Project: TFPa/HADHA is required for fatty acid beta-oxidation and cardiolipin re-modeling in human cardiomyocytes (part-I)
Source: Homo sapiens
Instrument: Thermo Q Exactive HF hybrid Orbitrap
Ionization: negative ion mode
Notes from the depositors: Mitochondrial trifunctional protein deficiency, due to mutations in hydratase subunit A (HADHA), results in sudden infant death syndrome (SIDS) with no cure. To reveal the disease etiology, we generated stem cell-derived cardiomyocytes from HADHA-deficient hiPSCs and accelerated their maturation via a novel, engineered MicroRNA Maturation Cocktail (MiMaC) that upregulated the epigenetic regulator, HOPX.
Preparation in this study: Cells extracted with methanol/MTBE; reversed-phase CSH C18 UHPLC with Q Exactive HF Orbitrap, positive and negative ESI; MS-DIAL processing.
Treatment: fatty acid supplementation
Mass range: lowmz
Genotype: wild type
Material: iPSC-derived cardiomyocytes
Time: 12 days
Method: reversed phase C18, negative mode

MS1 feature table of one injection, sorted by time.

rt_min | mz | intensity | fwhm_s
11.58 | 289.033 | 1.5e5 | 5
11.58 | 187.097 | 1.4e5 | 5
11.58 | 215.898 | 1.3e5 | 4
11.58 | 160.938 | 1.2e5 | 5
11.59 | 209.067 | 2.2e5 | 5
11.59 | 231.052 | 2.2e5 | 7
11.59 | 212.927 | 2.0e5 | 5
11.59 | 211.227 | 1.9e5 | 6
11.59 | 248.960 | 1.6e5 | 7
11.59 | 302.969 | 1.6e5 | 4
11.60 | 144.056 | 2.2e5 | 17
11.60 | 241.108 | 2.1e5 | 8
11.60 | 141.045 | 1.3e5 | 11
11.60 | 145.050 | 1.2e5 | 4
11.60 | 141.009 | 1.2e5 | 5
11.60 | 227.041 | 1.2e5 | 3
11.61 | 166.032 | 6.4e5 | 7
11.61 | 316.104 | 5.6e5 | 17
11.61 | 344.979 | 4.7e5 | 10
11.61 | 141.052 | 4.5e5 | 8
11.61 | 298.130 | 3.9e5 | 13
11.61 | 255.073 | 3.8e5 | 7
11.61 | 358.995 | 3.7e5 | 9
11.61 | 333.156 | 3.3e5 | 6
11.61 | 379.198 | 2.9e5 | 6
11.61 | 226.090 | 2.7e5 | 14
11.61 | 277.028 | 2.6e5 | 9
11.61 | 337.236 | 2.2e5 | 5
11.61 | 437.239 | 1.8e5 | 6
11.61 | 291.044 | 1.7e5 | 8
11.61 | 373.011 | 1.6e5 | 5
11.61 | 407.192 | 1.4e5 | 7
11.61 | 299.150 | 1.4e5 | 3
11.61 | 347.171 | 1.3e5 | 7
11.61 | 419.229 | 1.3e5 | 6
11.61 | 300.127 | 1.3e5 | 3
11.61 | 115.039 | 1.3e5 | 8
11.61 | 323.220 | 2.9e5 | 5
11.61 | 337.312 | 2.3e5 | 6
11.61 | 317.161 | 2.2e5 | 8
11.61 | 270.975 | 2.0e5 | 8
11.61 | 351.252 | 1.9e5 | 7
11.61 | 252.947 | 1.8e5 | 6
11.61 | 587.509 | 1.8e5 | 3
11.61 | 412.967 | 1.7e5 | 6
11.61 | 185.081 | 1.7e5 | 6
11.61 | 320.935 | 1.6e5 | 4
11.61 | 321.156 | 1.6e5 | 4
11.61 | 453.235 | 1.6e5 | 3
11.61 | 363.203 | 1.5e5 | 6
11.61 | 215.092 | 1.4e5 | 8
11.61 | 435.224 | 1.4e5 | 2
11.61 | 289.129 | 1.3e5 | 3
11.61 | 303.145 | 1.3e5 | 3
11.61 | 227.092 | 1.2e5 | 3
11.62 | 209.004 | 3.9e5 | 112
11.62 | 305.161 | 1.8e5 | 6
11.63 | 212.134 | 5.2e5 | 7
11.63 | 194.988 | 3.4e5 | 121
11.63 | 389.291 | 1.7e5 | 6
11.64 | 156.990 | 2.0e5 | 12
11.64 | 258.252 | 1.7e5 | 14
11.64 | 215.896 | 1.4e5 | 10
11.64 | 407.284 | 1.3e5 | 4
11.65 | 578.418 | 1.2e5 | 8
11.65 | 212.019 | 7.3e5 | 6
11.65 | 140.985 | 1.7e5 | 9
11.65 | 211.230 | 1.2e5 | 11
11.66 | 405.304 | 3.5e5 | 45
11.66 | 220.960 | 2.8e5 | 152
11.66 | 777.594 | 1.9e5 | 4
11.66 | 508.376 | 1.6e5 | 4
11.66 | 240.106 | 1.6e5 | 7
11.66 | 133.051 | 1.2e5 | 3
11.67 | 116.971 | 5.1e5 | 43
11.67 | 493.360 | 2.0e5 | 17
11.68 | 121.943 | 2.3e5 | 12
11.68 | 345.138 | 1.2e5 | 11
11.69 | 132.019 | 2.8e5 | 15
11.69 | 226.963 | 1.9e5 | 29
11.69 | 605.447 | 1.2e5 | 9
11.71 | 492.362 | 8.6e5 | 27
11.72 | 403.307 | 1.6e5 | 5
11.72 | 212.131 | 8.0e5 | 24
11.73 | 114.935 | 2.1e5 | 17
11.73 | 212.097 | 1.2e5 | 7
11.73 | 349.242 | 1.2e5 | 4
11.74 | 212.016 | 7.4e5 | 13
11.75 | 212.927 | 2.0e5 | 6
11.75 | 1115.895 | 1.2e5 | 5
11.75 | 558.330 | 1.2e5 | 5
11.75 | 144.027 | 1.2e5 | 3
11.76 | 118.968 | 1.7e5 | 20
11.77 | 563.400 | 1.2e5 | 6
11.78 | 211.228 | 1.5e5 | 7
11.78 | 198.059 | 1.4e5 | 7
11.79 | 212.093 | 2.6e5 | 9
11.80 | 139.006 | 8.4e5 | 15
11.80 | 118.040 | 2.6e5 | 19
11.81 | 212.135 | 4.5e5 | 2
11.81 | 215.899 | 1.4e5 | 16
11.82 | 394.263 | 5.4e5 | 40
11.82 | 705.554 | 2.4e5 | 15
11.82 | 1115.894 | 1.8e5 | 2
11.82 | 326.188 | 1.6e5 | 3
11.82 | 508.350 | 1.3e5 | 4
11.83 | 451.310 | 1.2e5 | 2
11.85 | 139.006 | 8.8e5 | 3
11.87 | 395.266 | 1.2e5 | 3
11.88 | 215.897 | 1.4e5 | 2
11.88 | 208.351 | 1.3e5 | 21
11.88 | 146.024 | 1.2e5 | 4
11.89 | 119.946 | 7.1e5 | 21
11.89 | 220.020 | 2.8e5 | 27
11.89 | 140.985 | 1.5e5 | 5
11.89 | 122.035 | 1.2e5 | 4
11.89 | 112.984 | 1.1e6 | 16
11.89 | 391.148 | 1.2e5 | 7
11.89 | 391.312 | 1.2e5 | 6
11.90 | 121.943 | 3.0e5 | 14
11.90 | 141.020 | 1.6e5 | 4
11.90 | 508.376 | 1.3e5 | 4
11.90 | 1075.850 | 1.2e5 | 4
11.91 | 212.056 | 2.0e5 | 9
11.91 | 132.019 | 1.8e5 | 7
11.92 | 159.066 | 1.9e5 | 11
11.92 | 1002.811 | 1.7e5 | 7
11.92 | 159.010 | 1.3e5 | 6
11.94 | 139.006 | 1.0e6 | 2
11.94 | 619.462 | 3.5e5 | 29
11.94 | 820.643 | 2.6e5 | 11
11.94 | 892.684 | 1.3e5 | 5
11.94 | 340.204 | 1.2e5 | 3
11.95 | 212.128 | 6.2e5 | 7
11.95 | 481.331 | 2.0e5 | 14
11.95 | 778.596 | 1.6e5 | 3
11.95 | 805.626 | 1.4e5 | 4
11.95 | 157.086 | 1.3e5 | 3
11.95 | 405.213 | 1.3e5 | 2
11.97 | 465.326 | 2.5e5 | 19
11.97 | 1001.808 | 2.1e5 | 18
11.97 | 212.927 | 1.6e5 | 4
11.97 | 321.156 | 1.4e5 | 2
11.98 | 620.465 | 1.5e5 | 7
11.98 | 587.509 | 1.2e5 | 3
12.00 | 941.787 | 1.4e5 | 6
12.00 | 706.556 | 1.3e5 | 3
12.01 | 139.006 | 1.2e6 | 4
12.01 | 158.891 | 1.4e5 | 14
12.01 | 100.952 | 1.4e5 | 12
12.01 | 158.982 | 1.4e5 | 12
12.02 | 323.221 | 1.2e5 | 3
12.03 | 819.641 | 3.7e5 | 21
12.03 | 365.267 | 2.4e5 | 13
12.03 | 218.931 | 2.0e5 | 7
12.03 | 891.680 | 2.0e5 | 8
12.03 | 777.594 | 1.8e5 | 15
12.03 | 1002.811 | 1.4e5 | 7
12.04 | 885.939 | 1.4e5 | 8
12.04 | 100.928 | 1.2e5 | 7
12.06 | 212.019 | 7.1e5 | 18
12.06 | 285.271 | 1.6e5 | 7
12.07 | 1073.846 | 2.6e5 | 12
12.07 | 933.728 | 2.2e5 | 16
12.07 | 391.319 | 2.1e5 | 18
12.08 | 1057.876 | 1.4e5 | 13
12.08 | 391.435 | 1.3e5 | 6
12.08 | 439.284 | 1.2e5 | 6
12.09 | 892.682 | 1.5e5 | 8
12.09 | 407.284 | 1.4e5 | 3
12.10 | 134.894 | 7.7e5 | 6
12.10 | 143.990 | 2.8e5 | 32
12.10 | 1013.826 | 1.5e5 | 4
12.11 | 394.288 | 2.8e5 | 25
12.11 | 158.967 | 2.0e5 | 9
12.11 | 913.971 | 1.6e5 | 7
12.11 | 299.202 | 1.4e5 | 5
12.11 | 213.186 | 1.4e5 | 4
12.11 | 508.376 | 1.3e5 | 10
12.12 | 1115.894 | 6.1e5 | 8
12.12 | 212.022 | 3.1e5 | 3
12.12 | 1101.879 | 1.7e5 | 6
12.12 | 201.076 | 1.4e5 | 4
12.12 | 299.259 | 1.3e5 | 4
12.12 | 202.939 | 1.2e5 | 4
12.12 | 405.268 | 1.2e5 | 5
12.13 | 363.203 | 1.7e5 | 4
12.13 | 289.129 | 1.5e5 | 4
12.13 | 215.897 | 1.3e5 | 19
12.13 | 403.307 | 1.2e5 | 3
12.13 | 208.353 | 1.4e5 | 12
12.14 | 577.415 | 2.7e5 | 22
12.14 | 285.271 | 2.0e5 | 5
12.14 | 329.176 | 1.9e5 | 7
12.14 | 337.236 | 1.9e5 | 8
12.14 | 927.986 | 1.8e5 | 8
12.14 | 391.319 | 1.7e5 | 5
12.14 | 271.119 | 1.4e5 | 3
12.14 | 615.540 | 1.3e5 | 18
12.15 | 393.285 | 1.1e6 | 54
12.15 | 134.046 | 7.2e5 | 18
12.15 | 227.201 | 7.1e5 | 48
12.15 | 420.323 | 5.8e5 | 11
12.15 | 311.296 | 2.9e5 | 10
12.15 | 417.322 | 2.9e5 | 12
12.15 | 1055.873 | 2.8e5 | 14
12.15 | 435.343 | 2.2e5 | 3
12.15 | 352.213 | 1.9e5 | 2
12.15 | 578.418 | 1.7e5 | 2
12.15 | 445.354 | 1.6e5 | 4
12.15 | 325.311 | 1.4e5 | 4
12.15 | 1102.880 | 1.3e5 | 4
12.15 | 395.265 | 1.3e5 | 11
12.15 | 449.239 | 1.2e5 | 11
12.15 | 236.105 | 1.2e5 | 3
12.15 | 589.154 | 1.2e5 | 9
12.15 | 474.286 | 1.2e5 | 6
12.15 | 403.198 | 1.2e5 | 4
12.16 | 113.060 | 3.1e5 | 31
12.16 | 956.018 | 1.4e5 | 3
12.16 | 447.223 | 1.3e5 | 3
12.16 | 299.150 | 1.3e5 | 4
12.17 | 417.213 | 1.6e5 | 4
12.17 | 459.327 | 1.4e5 | 6
12.17 | 381.374 | 1.4e5 | 5
12.17 | 169.086 | 1.3e5 | 8
12.17 | 327.181 | 1.3e5 | 4
12.17 | 971.036 | 1.2e5 | 5
12.18 | 453.235 | 1.4e5 | 4
12.19 | 212.927 | 1.8e5 | 6
12.20 | 970.033 | 1.5e5 | 3
12.20 | 217.028 | 1.5e5 | 2
12.20 | 212.052 | 1.3e5 | 5
12.21 | 212.129 | 6.8e5 | 6
12.21 | 151.039 | 3.3e5 | 44
12.21 | 241.958 | 1.3e5 | 3
12.23 | 212.056 | 1.9e5 | 6
12.23 | 212.132 | 6.6e5 | 9
12.24 | 998.065 | 1.2e5 | 4
12.26 | 363.203 | 1.8e5 | 8
12.26 | 999.068 | 1.4e5 | 2
12.26 | 229.108 | 1.3e5 | 2
12.26 | 212.016 | 6.8e5 | 4
12.26 | 164.838 | 1.4e5 | 5
12.26 | 1012.080 | 1.3e5 | 5
12.27 | 297.153 | 1.9e5 | 5
12.28 | 134.046 | 8.1e5 | 4
12.28 | 157.122 | 4.7e5 | 181
12.28 | 326.188 | 2.1e5 | 6
12.28 | 1041.115 | 1.5e5 | 4
12.28 | 450.315 | 1.4e5 | 8
12.28 | 421.208 | 1.3e5 | 8
12.28 | 313.165 | 1.2e5 | 7
12.28 | 211.097 | 1.2e5 | 4
12.28 | 185.154 | 1.2e5 | 6
12.30 | 212.093 | 2.6e5 | 4
12.30 | 1054.127 | 1.9e5 | 3
12.31 | 352.213 | 1.9e5 | 9
12.31 | 212.927 | 1.6e5 | 5
12.31 | 389.182 | 1.3e5 | 9
12.31 | 289.129 | 1.3e5 | 8
12.31 | 1040.112 | 1.3e5 | 4
12.32 | 121.028 | 2.6e5 | 25
12.32 | 159.011 | 2.3e5 | 17
12.32 | 339.327 | 1.5e5 | 5
12.32 | 493.265 | 1.3e5 | 4
12.33 | 212.129 | 5.7e5 | 3
12.33 | 361.187 | 1.6e5 | 21
12.33 | 435.223 | 1.5e5 | 3
12.33 | 208.352 | 1.2e5 | 4
12.33 | 277.129 | 1.2e5 | 7
12.33 | 279.233 | 1.9e5 | 6
12.33 | 1096.173 | 1.8e5 | 2
12.33 | 189.861 | 1.4e5 | 11
12.34 | 241.217 | 4.8e5 | 38
12.34 | 223.984 | 3.8e5 | 12
12.34 | 1061.941 | 3.2e5 | 2
12.34 | 435.342 | 2.3e5 | 6
12.34 | 345.156 | 1.9e5 | 3
12.34 | 113.997 | 1.9e5 | 2
12.34 | 1082.158 | 1.4e5 | 3
12.34 | 139.075 | 1.3e5 | 3
12.34 | 157.970 | 1.3e5 | 3
12.34 | 114.109 | 1.2e5 | 2
12.35 | 321.156 | 2.3e5 | 24
12.35 | 115.075 | 2.2e5 | 36
12.35 | 461.239 | 1.2e5 | 12
12.36 | 150.001 | 4.8e5 | 42
12.36 | 143.107 | 2.0e5 | 11
12.36 | 419.229 | 1.7e5 | 4
12.36 | 405.304 | 1.6e5 | 4
12.36 | 228.981 | 1.4e5 | 4
12.36 | 257.103 | 1.3e5 | 3
12.36 | 114.933 | 2.0e5 | 3
12.36 | 290.035 | 1.7e5 | 5
12.36 | 162.841 | 1.4e5 | 12
12.37 | 212.019 | 6.4e5 | 8
12.37 | 269.212 | 2.5e5 | 35
12.37 | 158.985 | 1.9e5 | 16
12.38 | 307.140 | 1.3e5 | 6
12.38 | 264.950 | 1.2e5 | 4
12.38 | 301.218 | 1.2e5 | 3
12.39 | 213.185 | 1.2e5 | 3
12.40 | 100.937 | 1.3e5 | 6
12.41 | 134.046 | 9.3e5 | 10
12.41 | 290.969 | 6.1e5 | 22
12.41 | 285.271 | 1.9e5 | 12
12.42 | 340.203 | 1.2e5 | 9
12.43 | 102.931 | 8.9e5 | 33
12.43 | 212.131 | 6.1e5 | 5
12.43 | 212.056 | 2.1e5 | 14
12.43 | 297.153 | 1.9e5 | 11
12.43 | 229.108 | 1.5e5 | 2
12.43 | 185.118 | 1.2e5 | 4
12.44 | 119.946 | 7.3e5 | 21
12.44 | 146.986 | 2.2e5 | 21
12.44 | 130.991 | 1.8e5 | 7
12.44 | 331.140 | 1.4e5 | 2
12.44 | 233.155 | 1.2e5 | 4
12.45 | 212.097 | 1.3e5 | 11
12.45 | 157.050 | 1.2e5 | 9
12.46 | 155.070 | 5.1e5 | 36
12.46 | 258.252 | 3.7e5 | 39
12.46 | 185.081 | 2.3e5 | 10
12.46 | 315.145 | 2.0e5 | 9
12.46 | 405.213 | 1.7e5 | 7
12.46 | 419.229 | 1.5e5 | 10
12.46 | 274.181 | 1.4e5 | 10
12.46 | 236.096 | 1.4e5 | 4
12.46 | 465.234 | 1.3e5 | 4
12.46 | 411.288 | 1.3e5 | 6
12.46 | 239.129 | 1.3e5 | 6
12.46 | 339.200 | 4.4e5 | 41
12.46 | 339.233 | 3.4e5 | 44
12.46 | 291.145 | 1.5e5 | 14
12.46 | 335.171 | 1.2e5 | 5
12.47 | 407.192 | 2.1e5 | 19
12.48 | 297.280 | 2.0e5 | 12
12.48 | 201.113 | 1.2e5 | 5
12.49 | 311.169 | 7.4e5 | 43
12.49 | 171.102 | 2.7e5 | 38
12.49 | 294.179 | 2.7e5 | 22
12.49 | 287.114 | 2.5e5 | 4
12.49 | 282.252 | 2.2e5 | 12
12.49 | 391.198 | 2.1e5 | 32
12.49 | 123.011 | 2.1e5 | 11
12.49 | 265.148 | 1.8e5 | 14
12.49 | 273.135 | 2.9e5 | 31
12.49 | 245.103 | 2.2e5 | 14
12.49 | 303.145 | 2.1e5 | 5
12.49 | 213.963 | 1.8e5 | 16
12.49 | 301.129 | 1.6e5 | 4
12.49 | 375.166 | 1.2e5 | 16
12.50 | 134.046 | 8.2e5 | 6
12.50 | 421.208 | 1.8e5 | 4
12.50 | 319.140 | 1.4e5 | 12
12.51 | 263.950 | 9.7e5 | 30
12.51 | 212.134 | 5.2e5 | 2
12.51 | 265.947 | 3.7e5 | 28
12.51 | 159.013 | 2.4e5 | 6
12.51 | 352.213 | 2.2e5 | 12
12.51 | 143.070 | 2.2e5 | 14
12.51 | 312.172 | 1.9e5 | 4
12.51 | 257.139 | 1.7e5 | 9
12.51 | 255.087 | 1.6e5 | 2
12.51 | 187.097 | 1.5e5 | 9
12.51 | 311.135 | 1.5e5 | 10
12.51 | 198.941 | 1.4e5 | 12
12.51 | 221.154 | 1.3e5 | 7
12.51 | 431.229 | 1.3e5 | 5
12.52 | 325.184 | 9.1e5 | 44
12.52 | 281.249 | 9.1e5 | 48
12.52 | 269.249 | 4.6e5 | 45
12.52 | 257.947 | 3.3e5 | 22
12.52 | 317.161 | 3.2e5 | 34
12.52 | 241.108 | 3.1e5 | 27
12.52 | 409.291 | 3.0e5 | 18
12.52 | 227.092 | 2.8e5 | 23
12.52 | 473.283 | 2.6e5 | 27
12.52 | 379.198 | 2.5e5 | 26
12.52 | 347.171 | 2.4e5 | 23
12.52 | 243.124 | 2.3e5 | 20
12.52 | 331.176 | 1.8e5 | 6
12.52 | 329.176 | 1.8e5 | 11
12.52 | 367.358 | 1.7e5 | 5
12.52 | 375.203 | 1.6e5 | 10
12.52 | 373.187 | 1.6e5 | 10
12.52 | 289.129 | 1.5e5 | 9
12.52 | 142.943 | 1.5e5 | 2
12.52 | 577.415 | 1.5e5 | 11
12.52 | 381.374 | 1.5e5 | 3
12.52 | 383.175 | 1.3e5 | 6
12.52 | 299.259 | 1.3e5 | 11
12.52 | 201.940 | 1.3e5 | 12
12.52 | 228.205 | 1.3e5 | 4
12.52 | 269.140 | 1.2e5 | 9
12.52 | 259.119 | 2.7e5 | 36
12.52 | 212.093 | 2.0e5 | 12
12.52 | 337.236 | 1.8e5 | 9
12.53 | 389.291 | 2.0e5 | 33
